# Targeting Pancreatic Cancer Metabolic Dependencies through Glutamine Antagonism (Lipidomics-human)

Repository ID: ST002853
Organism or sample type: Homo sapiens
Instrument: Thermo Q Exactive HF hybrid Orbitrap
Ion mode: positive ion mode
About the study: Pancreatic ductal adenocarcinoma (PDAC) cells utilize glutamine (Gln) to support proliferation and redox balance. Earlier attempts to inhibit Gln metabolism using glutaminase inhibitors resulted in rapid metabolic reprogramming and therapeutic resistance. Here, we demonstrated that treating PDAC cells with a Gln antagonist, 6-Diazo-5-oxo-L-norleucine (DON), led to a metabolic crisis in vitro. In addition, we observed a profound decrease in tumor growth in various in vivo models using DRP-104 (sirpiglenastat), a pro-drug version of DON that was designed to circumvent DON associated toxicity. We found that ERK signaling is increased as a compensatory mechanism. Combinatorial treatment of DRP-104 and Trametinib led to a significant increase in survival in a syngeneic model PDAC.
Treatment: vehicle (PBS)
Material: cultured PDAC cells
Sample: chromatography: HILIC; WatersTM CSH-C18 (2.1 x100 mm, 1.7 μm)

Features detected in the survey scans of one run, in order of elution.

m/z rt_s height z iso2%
210.050 414 3.6e5 1 -
188.068 414 3.3e5 1 -
124.085 414 3.0e5 - -
167.084 414 1.9e5 1 -
121.078 414 1.8e5 - -
362.085 416 2.9e5 1 -
176.154 416 2.0e5 - -
166.048 417 5.9e5 1 -
250.051 420 4.6e5 - -
120.057 420 4.4e5 - -
114.055 420 2.2e5 - -
213.098 421 9.5e5 - -
214.091 421 5.1e5 - -
104.071 422 7.5e5 - -
137.046 422 4.1e5 - -
228.098 426 1.2e6 1 -
112.051 426 4.3e5 1 -
139.098 429 9.0e5 1 -
128.954 432 2.1e5 - -
124.087 433 3.6e5 - -
132.129 440 4.2e5 - -
86.111 444 2.0e5 1 -
126.078 445 3.7e5 - -
138.116 445 3.5e5 - -
139.119 447 1.1e7 1 -
259.103 447 5.6e6 1 1
281.085 447 1.9e6 1 -
110.035 447 1.7e6 1 -
127.062 447 7.9e5 - -
132.074 447 4.9e5 1 -
128.046 447 2.7e5 - -
209.092 447 2.6e5 1 -
242.077 448 2.4e5 1 -
86.083 448 2.1e5 - -
132.075 449 4.6e5 1 -
132.129 452 2.9e5 - -
171.076 452 2.4e5 1 -
130.050 453 1.1e7 1 -
84.045 453 1.8e6 1 -
136.064 453 1.8e5 - -
204.123 457 2.1e7 1 -
85.029 457 2.4e5 - -
268.104 458 9.5e5 - -
204.176 459 2.0e5 1 -
137.046 461 1.0e7 1 -
162.076 461 1.2e6 1 -
269.088 461 1.1e6 1 -
291.070 462 4.1e6 1 -
307.043 462 1.0e6 1 5
132.129 463 3.2e5 - -
86.111 463 2.3e5 - -
132.074 466 5.2e5 - -
112.051 466 5.0e5 - -
189.087 467 2.2e5 - -
86.083 468 4.2e5 1 -
132.102 471 5.2e7 1 -
86.097 471 2.8e7 1 1
139.119 471 1.2e7 1 -
87.100 471 1.8e6 1 -
69.071 471 4.8e5 1 -
138.116 471 3.1e5 - -
91.107 471 1.9e5 - -
118.087 472 1.1e7 1 -
92.111 472 7.5e6 - -
86.083 475 2.8e5 - -
86.112 475 2.6e5 1 -
158.027 475 1.9e5 1 -
194.048 476 8.6e5 - -
176.038 476 7.5e5 1 3
70.066 476 1.8e5 - -
88.076 477 1.7e7 1 -
132.075 477 4.1e5 1 -
132.130 477 3.7e5 - -
86.083 477 2.9e5 - -
148.060 480 1.1e6 - -
106.050 480 8.1e5 - -
150.091 484 2.1e5 - -
150.058 486 2.1e7 1 5
133.032 486 8.4e6 1 3
104.053 486 2.2e6 1 24
156.072 487 1.8e7 1 4
138.049 487 6.7e6 1 3
109.064 487 1.9e6 - -
234.077 487 1.6e6 - -
198.196 487 7.7e5 - -
155.069 487 7.1e5 - -
250.051 487 3.9e5 1 6
102.055 487 3.2e5 - -
107.066 487 2.5e5 - -
150.025 487 2.3e5 1 -
87.027 487 2.0e5 - -
205.097 489 4.8e6 - -
91.040 489 2.0e5 - -
144.081 489 1.8e5 - -
188.071 491 7.6e6 1 -
146.060 491 4.0e5 - -
227.079 491 2.2e5 - -
206.100 493 4.7e5 1 -
159.092 493 2.9e5 - -
118.065 493 2.0e5 1 -
178.086 494 1.8e5 1 -
157.061 499 1.8e6 1 1
111.056 499 2.7e5 - -
266.074 503 2.5e5 - -
112.051 505 2.1e6 1 -
194.048 505 1.2e6 1 2
244.093 505 4.8e5 1 -
146.027 505 1.9e5 - -
164.092 505 1.8e5 - -
217.068 519 4.4e5 1 -
128.954 520 2.3e5 - -
197.060 521 3.1e5 - -
204.226 530 1.9e5 - -
130.086 531 2.9e5 1 -
112.112 531 2.0e5 - -
118.064 532 1.9e5 - -
118.110 535 3.2e5 - -
166.072 537 1.5e6 1 -
118.086 538 3.5e7 1 -
73.085 538 6.9e5 - -
238.086 538 2.1e5 1 -
72.082 539 1.5e7 1 -
124.100 539 7.5e6 - -
77.092 539 3.4e6 - -
306.080 542 1.8e6 1 -
152.057 542 1.5e6 1 -
118.064 542 3.7e5 1 -
72.071 542 1.9e5 - -
284.098 543 7.1e5 1 -
322.054 543 3.7e5 1 8
118.110 543 3.1e5 - -
130.159 545 1.4e6 - -
116.092 545 4.8e5 - -
118.063 545 2.4e5 - -
116.048 547 8.7e5 - -
77.762 547 1.8e5 - -
77.739 549 1.9e5 - -
70.076 550 3.5e5 - -
160.035 550 2.0e5 - -
116.368 550 1.8e5 - -
116.048 551 3.5e6 1 -
121.463 551 2.8e5 - -
117.097 551 2.5e5 - -
77.739 551 2.3e5 - -
121.506 551 2.1e5 - -
138.053 553 4.8e5 - -
115.774 553 3.2e5 3 -
121.508 553 2.5e5 - -
77.762 553 2.3e5 - -
116.071 554 3.2e8 1 1
122.085 554 4.3e7 - -
70.066 554 2.8e7 1 -
75.076 554 3.2e6 - -
71.069 554 1.3e6 - -
117.068 554 9.8e5 1 -
77.740 554 2.4e5 - -
121.486 554 1.9e5 - -
121.081 555 1.1e6 - -
121.464 555 3.2e5 - -
121.508 555 3.1e5 - -
236.070 555 2.1e5 - -
198.089 555 2.0e5 - -
115.776 555 1.9e5 3 -
77.763 555 1.9e5 - -
77.774 555 1.8e5 - -
124.041 555 1.8e5 - -
122.109 557 5.3e5 - -
70.077 557 4.2e5 - -
70.055 557 4.0e5 - -
122.061 557 2.9e5 - -
121.087 557 2.3e5 3 -
116.093 558 3.8e6 1 -
116.048 558 3.6e6 1 -
241.154 558 2.5e5 - -
77.740 558 2.2e5 - -
121.485 559 1.8e5 - -
116.093 561 2.4e6 - -
116.094 565 1.3e6 - -
116.049 565 1.0e6 - -
250.051 565 5.1e5 - -
116.049 566 9.4e5 - -
182.038 568 2.5e5 - -
182.126 568 2.0e5 1 -
204.063 568 1.8e5 1 -
123.044 569 4.0e6 1 -
91.055 569 1.5e6 1 -
182.081 571 2.7e7 1 -
136.076 571 1.0e7 1 -
165.055 571 8.4e6 1 -
192.108 571 7.1e6 - -
119.049 571 2.5e6 1 -
145.100 571 2.2e6 - -
147.044 571 2.1e6 1 -
234.077 571 1.7e6 1 4
95.050 571 7.9e5 1 -
118.065 571 6.6e5 - -
121.065 571 2.4e5 - -
98.078 571 1.8e5 - -
203.223 572 3.4e6 - -
174.085 572 1.7e6 - -
130.068 572 7.6e5 - -
194.045 572 4.9e5 1 -
127.076 572 3.4e5 - -
229.154 572 2.7e5 1 -
156.074 572 2.7e5 - -
191.105 572 2.6e5 - -
173.092 575 2.9e5 - -
116.094 575 2.9e5 - -
162.984 579 9.6e5 - -
121.958 579 4.2e5 - -
162.074 579 2.8e5 1 -
268.104 579 2.0e5 - -
162.112 583 4.3e7 1 -
146.980 583 8.1e5 - -
160.133 584 1.6e6 1 2
166.980 584 3.2e5 1 -
146.118 585 7.5e6 1 -
247.058 585 9.4e5 1 -
162.150 587 4.8e5 - -
129.139 588 4.9e5 1 -
144.102 588 2.9e5 1 -
204.226 588 2.6e5 1 -
164.981 589 5.0e5 1 -
112.112 589 2.4e5 - -
254.069 592 1.1e6 1 2
385.128 592 2.3e5 1 -
146.165 592 1.9e5 - -
123.955 592 1.8e5 1 -
166.053 596 1.6e6 1 3
149.027 596 2.2e5 1 -
203.053 597 1.7e6 1 1
124.041 597 2.0e5 - -
197.060 604 3.1e5 - -
155.154 604 1.8e5 - -
124.087 606 3.0e5 - -
127.123 608 2.8e5 - -
118.087 611 5.7e5 1 -
239.139 611 2.4e5 - -
156.984 616 8.3e5 1 33
213.098 616 7.3e5 1 3
198.011 616 5.6e5 1 28
115.958 616 2.2e5 - -
169.134 622 5.9e5 1 -
205.068 622 4.3e5 1 -
185.165 625 5.3e5 1 -
197.060 626 3.4e5 - -
97.029 627 2.0e5 1 -
141.051 630 2.5e5 1 8
212.176 637 6.3e5 - -
182.190 637 2.5e5 1 -
124.041 637 2.4e5 - -
122.081 638 3.3e6 1 -
166.980 639 2.2e5 - -
229.079 641 5.6e5 - -
203.053 642 7.4e5 - -
120.042 645 2.2e5 - -
120.089 646 3.3e5 - -
258.186 649 7.7e5 1 -
120.043 649 4.5e5 - -
120.066 651 4.4e7 1 -
102.055 651 9.0e6 1 -
74.061 651 7.9e6 1 -
203.223 651 5.1e6 - -
104.107 651 4.7e6 1 -
296.065 651 1.0e6 1 6
132.066 651 1.0e6 1 -
184.073 651 9.3e5 1 -
86.097 651 3.6e5 - -
336.087 651 2.8e5 - -
121.510 651 2.5e5 - -
250.051 651 2.4e5 1 -
258.110 652 1.4e8 1 1
280.092 652 1.2e7 1 1
332.561 652 4.4e6 1 -
125.076 652 3.2e6 - -
362.083 652 9.4e5 1 4
132.104 652 7.3e5 - -
78.068 652 5.4e5 - -
107.066 652 4.9e5 - -
284.106 652 4.5e5 1 -
125.000 652 4.4e5 - -
221.018 652 3.3e5 - -
84.045 652 3.0e5 - -
361.086 652 2.0e5 - -
208.061 652 2.0e5 2 -
664.115 653 1.3e6 1 5
132.103 653 4.7e5 3 -
348.069 653 4.5e5 1 -
121.466 653 2.4e5 - -
123.055 655 2.5e6 1 2
136.062 655 3.0e5 - -
77.764 655 2.0e5 - -
77.741 655 1.9e5 - -
333.063 656 7.5e5 - -
258.037 656 4.4e5 - -
120.090 656 3.5e5 1 -
542.067 656 3.2e5 1 -
121.511 656 2.0e5 - -
132.077 657 1.3e8 1 -
133.074 657 1.5e6 1 -
114.066 657 9.5e5 1 -
149.023 657 2.0e5 - -
220.082 657 1.8e5 - -
121.467 659 2.0e5 - -
132.049 661 6.9e5 1 -
233.063 661 2.2e5 - -
132.105 663 8.2e5 - -
129.066 665 1.5e7 1 -
90.056 665 1.0e7 1 -
94.063 665 1.7e6 - -
83.061 665 1.6e6 1 -
234.077 668 1.3e6 - -
170.165 668 8.8e5 - -
203.053 671 1.5e6 1 1
190.071 672 9.5e5 1 -
376.128 672 4.8e5 1 3
102.128 676 2.6e5 - -
335.094 678 1.1e6 - -
124.041 679 2.4e5 - -
110.027 680 6.5e5 - -
126.022 682 5.6e6 1 4
146.092 682 8.0e5 1 -
169.058 683 2.8e5 - -
147.076 686 9.3e6 1 -
148.028 690 8.7e5 - -
308.186 690 1.8e5 - -
370.004 691 5.1e5 - -
309.089 691 2.1e5 - -
179.048 692 5.3e5 - -
372.000 692 2.8e5 1 72
307.993 692 2.4e5 1 -
233.059 692 2.2e5 1 -
361.182 692 1.9e5 1 -
308.091 694 3.0e7 1 3
346.046 694 4.4e5 1 9
365.104 694 1.8e5 1 -
148.060 695 8.1e7 1 1
130.050 695 3.0e7 1 -
84.045 695 1.6e7 1 -
102.055 695 4.9e6 1 -
330.072 695 4.3e6 1 1
154.074 695 4.1e6 - -
136.064 695 1.1e6 - -
89.055 695 8.9e5 - -
227.034 695 6.8e5 - -
171.076 695 6.2e5 1 -
170.042 695 3.6e5 - -
149.058 695 1.9e5 - -
333.060 697 2.9e5 1 -
85.029 697 2.3e5 - -
211.056 697 2.1e5 - -
308.190 697 2.0e5 1 -
90.056 698 3.8e6 1 -
133.061 698 8.4e5 1 -
148.028 699 7.9e5 - -
184.028 699 2.4e5 - -
116.034 699 2.1e5 - -
176.055 701 6.4e6 1 -
134.045 701 3.9e6 1 1
158.045 701 2.8e6 1 -
88.040 701 1.1e6 - -
198.037 701 6.9e5 1 -
155.043 701 2.3e5 - -
104.071 705 3.4e6 1 -
87.045 705 8.5e5 1 2
86.061 705 8.5e5 1 -
184.073 706 2.8e7 1 -
262.050 706 6.0e5 1 -
82.014 707 2.1e5 - -
144.066 707 1.9e5 - -
118.086 708 5.5e5 1 -
162.076 708 5.4e5 1 -
86.097 708 3.8e5 - -
139.055 714 6.1e5 - -
184.119 717 2.1e5 - -
76.040 719 8.3e5 1 -
112.112 719 3.8e5 - -
216.063 720 1.1e6 1 -
118.061 720 1.8e5 - -
156.077 721 1.9e7 1 -
83.061 723 3.0e5 1 -
93.045 723 1.9e5 - -
110.072 724 5.9e6 1 -
95.061 724 2.4e5 - -
156.112 724 2.1e5 1 -
165.088 725 1.2e7 - -
118.079 725 3.1e6 - -
106.050 725 5.6e5 - -
110.058 727 8.3e5 - -
164.085 727 4.7e5 - -
339.069 728 1.9e5 1 -
608.088 729 4.9e5 1 4
204.087 731 7.7e5 1 -
138.055 731 5.2e5 1 -
245.113 731 3.7e5 1 -
186.076 731 3.3e5 1 -
315.058 731 2.4e5 1 -
156.042 731 1.9e5 - -
212.043 732 1.7e6 1 -
159.076 732 2.3e5 - -
